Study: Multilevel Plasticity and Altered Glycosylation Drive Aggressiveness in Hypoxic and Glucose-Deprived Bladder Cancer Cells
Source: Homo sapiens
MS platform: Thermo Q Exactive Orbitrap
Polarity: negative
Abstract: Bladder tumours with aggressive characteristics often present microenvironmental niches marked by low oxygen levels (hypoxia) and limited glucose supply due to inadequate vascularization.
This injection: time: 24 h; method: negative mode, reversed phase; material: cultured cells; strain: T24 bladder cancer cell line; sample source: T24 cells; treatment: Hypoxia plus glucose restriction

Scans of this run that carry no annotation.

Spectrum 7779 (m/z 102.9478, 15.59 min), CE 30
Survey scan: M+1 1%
HIGH (above 25% of base peak): 87.9243 | LOW (below 5%): 74.9924

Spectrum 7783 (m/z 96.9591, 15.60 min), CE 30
HIGH (above 25% of base peak): 96.9591 | MID (5-25%): 79.9562 | LOW (below 5%): 78.9579

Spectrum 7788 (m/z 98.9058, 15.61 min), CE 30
HIGH (above 25% of base peak): 98.9059 | LOW (below 5%): 93.9250

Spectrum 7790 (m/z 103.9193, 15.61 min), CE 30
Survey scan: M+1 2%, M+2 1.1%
HIGH (above 25% of base peak): 103.9193 | LOW (below 5%): 61.1366 / 62.1266 / 71.1806 / 71.3124 / 87.0334 / 87.9244 / 88.2483

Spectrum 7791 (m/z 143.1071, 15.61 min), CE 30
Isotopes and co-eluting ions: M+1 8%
HIGH (above 25% of base peak): 98.9058 / 143.1072 | MID (5-25%): 79.9562 | LOW (below 5%): 71.0492 / 75.0075

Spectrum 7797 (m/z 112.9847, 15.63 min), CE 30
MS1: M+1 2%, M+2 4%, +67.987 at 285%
HIGH (above 25% of base peak): 68.9945 | MID (5-25%): 52.1875 / 54.1644 / 60.5167 / 66.3552 / 79.6892 / 84.9897

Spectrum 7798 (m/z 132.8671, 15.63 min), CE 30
HIGH (above 25% of base peak): 132.8671

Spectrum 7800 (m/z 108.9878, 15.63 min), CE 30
HIGH (above 25% of base peak): 64.9977 | MID (5-25%): 96.9877 | LOW (below 5%): 64.9446 / 78.9768 / 94.9191 / 108.9883

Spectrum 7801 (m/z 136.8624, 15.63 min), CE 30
HIGH (above 25% of base peak): 92.9190 / 136.8622 | MID (5-25%): 92.9928 / 93.0447 | LOW (below 5%): 80.9958 / 87.9241 / 93.0337 / 109.0510

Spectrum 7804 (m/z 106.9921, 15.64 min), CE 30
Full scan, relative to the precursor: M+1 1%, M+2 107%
HIGH (above 25% of base peak): 63.0020 / 94.9920 | LOW (below 5%): 60.9861 / 76.9815 / 103.9194 / 106.9923

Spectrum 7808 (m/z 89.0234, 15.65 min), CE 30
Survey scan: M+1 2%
HIGH (above 25% of base peak): 89.0234 | LOW (below 5%): 51.5157 / 61.6888 / 71.0127 / 75.2745

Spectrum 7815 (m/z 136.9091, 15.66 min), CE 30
HIGH (above 25% of base peak): 92.9190 / 92.9928 | MID (5-25%): 93.0448 | LOW (below 5%): 87.9240 / 93.0337 / 108.0209

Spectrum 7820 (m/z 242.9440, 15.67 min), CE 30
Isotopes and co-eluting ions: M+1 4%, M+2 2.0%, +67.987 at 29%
HIGH (above 25% of base peak): 146.9606 / 174.9559 | MID (5-25%): 118.9652 | LOW (below 5%): 186.8855

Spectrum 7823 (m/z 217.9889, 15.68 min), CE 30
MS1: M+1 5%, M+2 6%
HIGH (above 25% of base peak): 84.0080 / 86.0181 / 127.9926 / 130.0083 / 171.9829 / 173.9986 | MID (5-25%): 94.9919 / 106.9920 / 150.9824 / 217.9898 | LOW (below 5%): 63.0018 / 78.9970 / 111.9970 / 127.8695 / 155.9873 / 159.8599 / 165.0632 / 175.0021

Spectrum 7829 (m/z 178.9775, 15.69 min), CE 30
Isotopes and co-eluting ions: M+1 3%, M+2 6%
HIGH (above 25% of base peak): 90.9971 / 134.9873 | MID (5-25%): 178.9774

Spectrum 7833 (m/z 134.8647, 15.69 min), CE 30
HIGH (above 25% of base peak): 90.9972 / 134.8647 | LOW (below 5%): 52.9297 / 58.9706 / 71.0430 / 77.9093 / 94.9923 / 95.9495

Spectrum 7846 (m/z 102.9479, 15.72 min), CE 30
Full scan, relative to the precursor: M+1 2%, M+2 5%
HIGH (above 25% of base peak): 87.9242 | MID (5-25%): 50.2083 / 53.8670 / 62.1568 / 64.9588 / 70.4254 / 91.3486 / 92.6257 / 96.7651 / 99.4973 / 99.5146

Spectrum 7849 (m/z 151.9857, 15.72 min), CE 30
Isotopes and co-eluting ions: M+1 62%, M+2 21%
HIGH (above 25% of base peak): 64.9977 / 106.9921 / 108.9878 | MID (5-25%): 63.0020 / 107.9955 | LOW (below 5%): 96.9876

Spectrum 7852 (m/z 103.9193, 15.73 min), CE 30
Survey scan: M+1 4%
HIGH (above 25% of base peak): 103.9193 | LOW (below 5%): 74.8886 / 85.8912 / 87.9245

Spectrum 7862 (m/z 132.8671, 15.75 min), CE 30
HIGH (above 25% of base peak): 132.8671

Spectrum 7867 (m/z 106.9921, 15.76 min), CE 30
HIGH (above 25% of base peak): 63.0020 / 94.9920 | MID (5-25%): 76.9813 | LOW (below 5%): 106.9920

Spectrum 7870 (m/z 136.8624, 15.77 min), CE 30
HIGH (above 25% of base peak): 92.9190 / 136.8622 | MID (5-25%): 92.9925 / 93.0334 | LOW (below 5%): 64.9448 / 66.9257 / 74.0429 / 86.9651 / 87.9240

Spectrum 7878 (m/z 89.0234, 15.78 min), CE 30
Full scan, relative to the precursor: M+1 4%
HIGH (above 25% of base peak): 89.0234 | LOW (below 5%): 54.0803 / 64.0332 / 87.0078

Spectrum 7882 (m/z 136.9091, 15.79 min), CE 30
HIGH (above 25% of base peak): 92.9190 | MID (5-25%): 92.9927 / 93.0335 | LOW (below 5%): 57.0774 / 68.8790 / 87.9240 / 93.0448 / 93.9847 / 108.0208 / 122.8932

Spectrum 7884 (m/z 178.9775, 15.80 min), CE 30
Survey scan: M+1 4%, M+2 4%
HIGH (above 25% of base peak): 90.9971 / 134.9873 | MID (5-25%): 178.9774

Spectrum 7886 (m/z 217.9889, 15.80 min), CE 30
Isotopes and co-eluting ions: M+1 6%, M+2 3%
HIGH (above 25% of base peak): 84.0080 / 86.0181 / 127.8698 / 127.9927 / 130.0083 / 171.9827 / 173.9985 | MID (5-25%): 94.9921 / 106.9921 / 112.9846 / 150.9828 / 159.8599 / 165.0685 / 217.9888 | LOW (below 5%): 78.9968 / 87.0863 / 90.9792 / 93.1120 / 154.9592

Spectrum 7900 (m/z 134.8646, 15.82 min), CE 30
HIGH (above 25% of base peak): 90.9971 / 134.8647 | LOW (below 5%): 90.9237 / 91.9218 / 94.9919 / 104.9271

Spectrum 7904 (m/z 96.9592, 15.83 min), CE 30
HIGH (above 25% of base peak): 96.9591 | MID (5-25%): 78.9579 / 79.9563

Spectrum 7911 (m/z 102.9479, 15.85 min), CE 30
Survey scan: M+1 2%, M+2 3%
HIGH (above 25% of base peak): 87.9242 | MID (5-25%): 85.9287 / 98.8904

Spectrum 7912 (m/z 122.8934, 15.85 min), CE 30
HIGH (above 25% of base peak): 78.9970 / 94.9922 / 122.8935 | MID (5-25%): 87.9242 / 95.0129 / 105.9351 | LOW (below 5%): 53.0083 / 59.9354 / 61.9044 / 119.1054

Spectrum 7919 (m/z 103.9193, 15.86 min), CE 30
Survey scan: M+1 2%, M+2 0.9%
HIGH (above 25% of base peak): 103.9193 | MID (5-25%): 87.9241 | LOW (below 5%): 59.9223 / 62.9697

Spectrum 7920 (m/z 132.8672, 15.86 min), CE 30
HIGH (above 25% of base peak): 132.8672 | LOW (below 5%): 57.9456 / 58.2285 / 83.2267 / 103.9190 / 124.7139

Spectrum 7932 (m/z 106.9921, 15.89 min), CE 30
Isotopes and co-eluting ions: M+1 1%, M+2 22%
HIGH (above 25% of base peak): 63.0020 / 94.9921 | MID (5-25%): 76.9813 / 106.9923 | LOW (below 5%): 58.9708 / 101.0614 / 103.9194

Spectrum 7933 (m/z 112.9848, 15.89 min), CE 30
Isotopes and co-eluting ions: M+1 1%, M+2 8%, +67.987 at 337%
HIGH (above 25% of base peak): 68.9946 | LOW (below 5%): 69.0331 / 99.0199 / 112.9844

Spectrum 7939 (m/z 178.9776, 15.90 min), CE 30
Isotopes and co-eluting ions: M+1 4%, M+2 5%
HIGH (above 25% of base peak): 90.9971 / 134.9873 | MID (5-25%): 178.9777 | LOW (below 5%): 104.9274

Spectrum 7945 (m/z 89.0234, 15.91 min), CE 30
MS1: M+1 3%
HIGH (above 25% of base peak): 89.0234 | LOW (below 5%): 56.1124 / 59.7574 / 71.2297 / 80.5428 / 86.8209

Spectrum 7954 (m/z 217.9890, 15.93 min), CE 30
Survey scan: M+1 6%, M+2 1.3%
HIGH (above 25% of base peak): 84.0082 / 127.8695 / 128.8773 / 130.0084 / 159.8598 / 173.9987 | MID (5-25%): 86.0181 / 124.8904 / 127.9930 / 171.9832 | LOW (below 5%): 94.9922 / 102.8850 / 106.9921 / 112.9850 / 125.8903 / 165.0609 / 207.1154 / 217.9893

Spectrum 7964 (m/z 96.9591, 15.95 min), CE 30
HIGH (above 25% of base peak): 96.9591 | MID (5-25%): 79.9562 | LOW (below 5%): 78.9579

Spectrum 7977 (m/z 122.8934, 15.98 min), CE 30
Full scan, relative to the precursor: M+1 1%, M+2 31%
HIGH (above 25% of base peak): 78.9970 / 94.9923 / 122.8935 | MID (5-25%): 87.9244 / 95.0129 / 105.9354 | LOW (below 5%): 79.9240

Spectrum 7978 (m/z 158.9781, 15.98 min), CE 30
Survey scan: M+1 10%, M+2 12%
HIGH (above 25% of base peak): 86.9926 / 102.9877 / 130.9829 | MID (5-25%): 61.9870 / 70.9977 / 114.9876 / 131.9839 / 141.8676 | LOW (below 5%): 124.8903 / 127.8693

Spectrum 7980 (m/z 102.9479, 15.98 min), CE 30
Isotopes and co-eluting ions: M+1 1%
HIGH (above 25% of base peak): 87.9244 | MID (5-25%): 53.9901 / 57.0334 / 68.0947

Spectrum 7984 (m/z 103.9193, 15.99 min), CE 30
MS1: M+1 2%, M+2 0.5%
HIGH (above 25% of base peak): 103.9193 | MID (5-25%): 87.9241 | LOW (below 5%): 60.0370 / 96.0222

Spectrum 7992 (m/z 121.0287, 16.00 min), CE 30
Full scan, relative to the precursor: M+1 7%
HIGH (above 25% of base peak): 121.0286 | MID (5-25%): 93.0336 | LOW (below 5%): 81.9671 / 82.4199 / 91.2747 / 109.4575

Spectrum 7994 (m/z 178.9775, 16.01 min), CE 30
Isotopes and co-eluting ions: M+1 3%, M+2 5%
HIGH (above 25% of base peak): 90.9971 / 134.9873 | MID (5-25%): 178.9777 | LOW (below 5%): 165.0535

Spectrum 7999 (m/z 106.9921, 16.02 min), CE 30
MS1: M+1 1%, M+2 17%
HIGH (above 25% of base peak): 63.0020 / 94.9921 | MID (5-25%): 103.9194 | LOW (below 5%): 58.9707 / 71.0287 / 76.9814 / 106.9925

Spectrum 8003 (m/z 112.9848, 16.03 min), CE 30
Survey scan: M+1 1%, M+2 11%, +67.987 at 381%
HIGH (above 25% of base peak): 68.9946 | LOW (below 5%): 71.3106 / 72.1746 / 91.7644 / 97.2316 / 103.5192 / 110.6679

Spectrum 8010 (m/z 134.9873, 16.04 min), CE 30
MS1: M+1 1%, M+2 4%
HIGH (above 25% of base peak): 90.9971 | MID (5-25%): 87.9244 / 103.9194 / 104.9274 | LOW (below 5%): 90.9471 / 94.9921 / 134.9874

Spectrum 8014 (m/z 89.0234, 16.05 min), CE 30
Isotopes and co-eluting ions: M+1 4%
HIGH (above 25% of base peak): 89.0234 | LOW (below 5%): 66.4488 / 66.8080 / 71.0128 / 71.4334 / 85.8141 / 87.2809

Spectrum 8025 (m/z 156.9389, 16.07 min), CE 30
HIGH (above 25% of base peak): 156.9387 | LOW (below 5%): 109.1004 / 122.8938 / 125.8723

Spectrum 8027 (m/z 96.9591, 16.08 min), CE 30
HIGH (above 25% of base peak): 96.9591 | MID (5-25%): 79.9562 | LOW (below 5%): 78.9579

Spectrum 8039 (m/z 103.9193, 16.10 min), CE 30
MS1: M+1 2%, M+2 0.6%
HIGH (above 25% of base peak): 103.9193 | MID (5-25%): 87.9242 | LOW (below 5%): 65.9189 / 74.6202 / 92.6280

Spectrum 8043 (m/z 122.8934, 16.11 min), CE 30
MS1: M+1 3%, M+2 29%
HIGH (above 25% of base peak): 78.9970 / 87.9241 / 94.9921 / 122.8933 | MID (5-25%): 95.0132

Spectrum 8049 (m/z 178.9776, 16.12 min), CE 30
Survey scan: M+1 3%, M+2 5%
HIGH (above 25% of base peak): 90.9971 / 134.9873 | MID (5-25%): 178.9779 | LOW (below 5%): 103.9193

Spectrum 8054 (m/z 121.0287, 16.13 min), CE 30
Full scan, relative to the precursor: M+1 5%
HIGH (above 25% of base peak): 121.0287 | MID (5-25%): 93.0339 | LOW (below 5%): 54.5844 / 55.5605 / 71.1015 / 82.5378 / 87.5130 / 96.4745 / 108.2559

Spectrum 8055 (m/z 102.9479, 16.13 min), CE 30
HIGH (above 25% of base peak): 87.9242 | MID (5-25%): 57.0332 / 59.0124 / 65.9652

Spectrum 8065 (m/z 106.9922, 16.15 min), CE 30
HIGH (above 25% of base peak): 63.0020 / 94.9921 | MID (5-25%): 76.9815 / 103.9193 | LOW (below 5%): 61.0767

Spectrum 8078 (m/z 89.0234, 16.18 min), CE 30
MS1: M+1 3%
HIGH (above 25% of base peak): 89.0233 | LOW (below 5%): 53.2120 / 57.1652 / 57.3439 / 59.0126 / 60.6205 / 61.6934 / 64.6980 / 68.8348 / 71.0128 / 80.6327

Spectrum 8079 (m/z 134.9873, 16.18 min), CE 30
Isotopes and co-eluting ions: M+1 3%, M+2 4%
HIGH (above 25% of base peak): 90.9971 | MID (5-25%): 87.9242 / 103.9192 / 104.9270 / 134.9871 | LOW (below 5%): 90.9480 / 95.9179

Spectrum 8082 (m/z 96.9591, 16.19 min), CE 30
HIGH (above 25% of base peak): 96.9591 | MID (5-25%): 79.9562 | LOW (below 5%): 78.9579

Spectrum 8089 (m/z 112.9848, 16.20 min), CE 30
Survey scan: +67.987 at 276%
HIGH (above 25% of base peak): 68.9946 | LOW (below 5%): 69.0334 / 112.9851

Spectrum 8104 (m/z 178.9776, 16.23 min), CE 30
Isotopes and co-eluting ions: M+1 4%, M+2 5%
HIGH (above 25% of base peak): 90.9971 / 134.9873 | MID (5-25%): 178.9776 | LOW (below 5%): 104.9271

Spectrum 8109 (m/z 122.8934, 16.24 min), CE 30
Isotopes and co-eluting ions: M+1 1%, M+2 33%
HIGH (above 25% of base peak): 78.9970 / 87.9242 / 94.9919 / 122.8935 | MID (5-25%): 56.9858 / 76.9815 / 95.0129 | LOW (below 5%): 64.9619

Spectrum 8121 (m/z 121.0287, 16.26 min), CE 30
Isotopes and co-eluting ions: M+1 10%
HIGH (above 25% of base peak): 121.0286 | MID (5-25%): 93.0332 | LOW (below 5%): 51.3378 / 53.8489 / 80.9984
